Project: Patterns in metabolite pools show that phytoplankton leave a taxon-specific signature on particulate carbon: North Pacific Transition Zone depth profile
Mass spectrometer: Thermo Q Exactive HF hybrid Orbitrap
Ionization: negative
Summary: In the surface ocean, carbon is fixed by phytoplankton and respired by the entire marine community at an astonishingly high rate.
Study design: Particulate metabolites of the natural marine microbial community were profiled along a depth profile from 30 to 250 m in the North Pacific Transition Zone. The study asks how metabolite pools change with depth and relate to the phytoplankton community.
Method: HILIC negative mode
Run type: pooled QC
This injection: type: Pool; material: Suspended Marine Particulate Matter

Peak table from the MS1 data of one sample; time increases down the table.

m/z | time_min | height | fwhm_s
96.953 | 12.91 | 1.1e5 | 14
137.940 | 12.91 | 8.5e4 | 6
91.039 | 12.92 | 6.5e4 | 18
122.951 | 12.94 | 8.9e4 | 17
225.796 | 12.95 | 9.9e4 | 15
237.125 | 12.95 | 8.1e4 | 10
157.051 | 12.97 | 1.9e5 | 8
121.051 | 12.97 | 1.7e5 | 5
159.067 | 12.97 | 1.4e5 | 7
105.045 | 12.97 | 1.3e5 | 23
186.078 | 12.97 | 1.2e5 | 8
74.024 | 12.97 | 1.0e5 | 11
86.024 | 12.99 | 1.4e5 | 66
216.830 | 12.99 | 8.0e4 | 13
68.013 | 13.00 | 2.5e5 | 10
101.035 | 13.00 | 1.4e5 | 33
107.024 | 13.00 | 1.1e5 | 10
156.000 | 13.00 | 9.6e4 | 8
171.067 | 13.00 | 8.5e4 | 11
143.071 | 13.00 | 7.3e4 | 5
199.170 | 13.02 | 7.8e4 | 5
112.998 | 13.03 | 1.1e5 | 23
61.017 | 13.05 | 4.9e5 | 8
96.953 | 13.05 | 1.0e5 | 11
123.055 | 13.05 | 1.0e5 | 9
167.057 | 13.05 | 9.9e4 | 8
134.981 | 13.06 | 3.8e5 | 77
88.003 | 13.08 | 9.9e4 | 13
137.940 | 13.09 | 1.4e5 | 24
249.970 | 13.09 | 1.1e5 | 14
180.813 | 13.09 | 1.0e5 | 6
351.042 | 13.11 | 1.1e5 | 14
208.941 | 13.11 | 9.6e4 | 5
160.979 | 13.12 | 8.8e4 | 15
61.002 | 13.14 | 2.6e5 | 12
77.053 | 13.15 | 4.7e5 | 6
92.024 | 13.15 | 3.2e5 | 10
61.010 | 13.15 | 1.6e5 | 13
124.051 | 13.15 | 1.4e5 | 20
102.027 | 13.15 | 1.4e5 | 6
103.998 | 13.15 | 9.4e4 | 10
159.067 | 13.17 | 1.2e5 | 11
268.072 | 13.17 | 1.2e5 | 8
147.029 | 13.18 | 1.4e5 | 20
68.013 | 13.20 | 2.5e5 | 9
134.035 | 13.20 | 2.2e5 | 28
131.035 | 13.20 | 2.0e5 | 14
82.029 | 13.20 | 1.8e5 | 25
82.040 | 13.20 | 1.7e5 | 18
81.045 | 13.20 | 1.6e5 | 23
105.045 | 13.20 | 1.6e5 | 14
95.024 | 13.20 | 1.4e5 | 19
107.043 | 13.20 | 1.4e5 | 14
199.170 | 13.20 | 8.3e4 | 14
227.509 | 13.21 | 1.9e5 | 17
61.998 | 13.21 | 1.6e5 | 10
206.952 | 13.21 | 9.1e4 | 5
135.982 | 13.21 | 6.8e4 | 9
150.067 | 13.24 | 1.1e5 | 8
167.057 | 13.24 | 1.0e5 | 16
162.893 | 13.24 | 8.4e4 | 10
138.019 | 13.27 | 7.7e4 | 12
145.051 | 13.29 | 4.0e5 | 5
122.035 | 13.29 | 1.5e5 | 25
186.078 | 13.29 | 1.3e5 | 11
86.024 | 13.29 | 1.3e5 | 48
227.512 | 13.30 | 1.8e5 | 6
158.008 | 13.30 | 1.2e5 | 52
60.979 | 13.33 | 1.6e5 | 39
118.040 | 13.33 | 1.4e5 | 12
61.005 | 13.33 | 1.4e5 | 14
61.003 | 13.35 | 2.7e5 | 6
171.139 | 13.35 | 1.2e5 | 16
101.023 | 13.36 | 1.8e5 | 46
129.091 | 13.36 | 1.3e5 | 29
61.037 | 13.36 | 1.3e5 | 10
184.007 | 13.36 | 1.1e5 | 25
151.951 | 13.36 | 8.1e4 | 11
145.014 | 13.38 | 1.2e5 | 7
165.019 | 13.44 | 9.2e4 | 9
61.027 | 13.46 | 2.3e5 | 25
61.009 | 13.47 | 1.9e5 | 15
137.940 | 13.47 | 1.5e5 | 25
131.035 | 13.49 | 1.7e5 | 8
121.051 | 13.49 | 1.4e5 | 6
105.045 | 13.49 | 8.3e4 | 9
107.035 | 13.50 | 4.3e5 | 12
60.967 | 13.50 | 4.3e5 | 15
68.013 | 13.50 | 1.5e5 | 6
60.974 | 13.50 | 1.4e5 | 8
114.919 | 13.50 | 7.7e4 | 6
61.009 | 13.53 | 1.3e5 | 11
123.055 | 13.53 | 1.1e5 | 5
171.067 | 13.53 | 9.9e4 | 9
221.801 | 13.55 | 1.5e5 | 110
61.027 | 13.58 | 2.9e5 | 55
225.796 | 13.58 | 1.0e5 | 31
268.072 | 13.58 | 7.4e4 | 4
61.002 | 13.59 | 4.5e5 | 8
227.509 | 13.59 | 2.0e5 | 35
